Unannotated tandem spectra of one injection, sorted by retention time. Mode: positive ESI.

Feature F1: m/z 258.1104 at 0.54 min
strong (>30%): 104.1070
medium (5-30%): 86.0965 124.9998 184.0734 258.1101

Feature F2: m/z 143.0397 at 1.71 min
strong (>30%): 79.0181 88.0232 97.0077 120.0236
medium (5-30%): 70.0128 78.9972 84.9598

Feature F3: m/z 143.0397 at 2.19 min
strong (>30%): 79.0181 88.0232 120.0236
medium (5-30%): 70.0129 97.0076
weak (<5%): 78.9972 84.9598

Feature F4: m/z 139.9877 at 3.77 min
strong (>30%): 74.0967
medium (5-30%): 114.0890 116.9657 116.9720
weak (<5%): 98.9841

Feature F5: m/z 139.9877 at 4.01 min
strong (>30%): 74.0967
medium (5-30%): 98.9842 114.0890 116.9724
weak (<5%): 116.9658

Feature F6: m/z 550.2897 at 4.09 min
strong (>30%): 104.1070 491.2180
medium (5-30%): 86.0966 369.4021 550.2911

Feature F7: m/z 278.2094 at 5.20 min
strong (>30%): 278.2118
medium (5-30%): 80.9480 91.0542 105.0697 117.0696 213.9224 233.1333

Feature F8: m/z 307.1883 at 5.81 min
strong (>30%): 307.1883
medium (5-30%): 86.0965 102.0915 104.1073 106.1011 117.9771 131.0007 142.0434 159.0542 184.0732 204.0314 225.2000 240.0987

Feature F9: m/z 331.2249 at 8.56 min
strong (>30%): 331.2252
medium (5-30%): 125.8596

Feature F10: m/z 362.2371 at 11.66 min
strong (>30%): 339.2209
medium (5-30%): 90.9766 91.9067 297.1178 321.2095 357.2318 362.2339
weak (<5%): 121.0211 179.0518

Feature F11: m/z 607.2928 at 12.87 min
strong (>30%): 547.2707 607.2914
medium (5-30%): 93.8844 138.8752 195.0649 279.8379 309.1208 360.1850 459.2200 460.2259 461.2365

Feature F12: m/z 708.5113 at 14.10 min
strong (>30%): 327.0777 383.1400 439.2026 495.2659 551.3282 607.3908 663.4523
weak (<5%): 251.0464

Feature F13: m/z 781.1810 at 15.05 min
strong (>30%): 91.0574 781.1851
medium (5-30%): 73.0471 92.0567 93.0543 167.0552 168.0557 223.0637 224.0642 225.0429 225.0629 226.0438 227.0407 254.9032 270.9764 285.0097 286.0103 287.0082 288.0110 299.0617 300.0639 301.0602 302.0593 355.0720 356.0720 357.0682 358.0681 361.0251 362.0272 397.9172 431.0842 432.0858 519.5028 676.7227
weak (<5%): 104.0229 169.0536

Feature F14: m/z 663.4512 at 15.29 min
strong (>30%): 327.0779 383.1406 439.2033 495.2651 551.3276 607.3917
medium (5-30%): 147.1171 251.0466
weak (<5%): 91.0547 224.2253 416.8456 640.6015

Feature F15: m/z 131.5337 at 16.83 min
strong (>30%): 88.0042 115.9640
medium (5-30%): 73.0286 97.0095 116.9720
weak (<5%): 87.0042

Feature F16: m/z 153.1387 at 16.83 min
strong (>30%): 89.0020 153.1386
medium (5-30%): 70.9421 71.9405 88.0043 98.0073 100.0143 101.0112 111.9684 112.0179 117.9595 135.9701
weak (<5%): 79.9967 88.9524 97.0096 112.9667 115.9640 118.9675 129.9789 140.9755

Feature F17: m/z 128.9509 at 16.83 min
strong (>30%): 85.0069 86.0064 111.9683
medium (5-30%): 77.0013 94.0121 95.0116

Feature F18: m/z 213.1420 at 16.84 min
strong (>30%): 89.9064 121.9567 129.0479 130.9329 139.9672 145.0428 148.9435 149.9404 213.1418
medium (5-30%): 84.9597 90.9032 122.9644 130.9584 131.0272 131.9297 148.9684 162.9832 166.9543 171.9596 171.9833 179.0995 189.9941 195.1312 197.1102
weak (<5%): 88.9527 108.9487 147.0219 167.9512 172.9565

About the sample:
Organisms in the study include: Homo sapiens, Solanum lycopersicum
Mass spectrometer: Q Exactive
Run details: group: mixture percent fecal 1_fecal 2_tomato_serum: 0_0_0_100; extract: 70/30 methanol/water, SPE; material: human serum (NIST SRM 1950); method: C18 chromatography, positive mode, Q Exactive
Title: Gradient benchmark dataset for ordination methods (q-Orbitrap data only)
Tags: non-targeted LC-MS/MS, metabolomics, Benchmarking dataset, Gradient benchmarking dataset
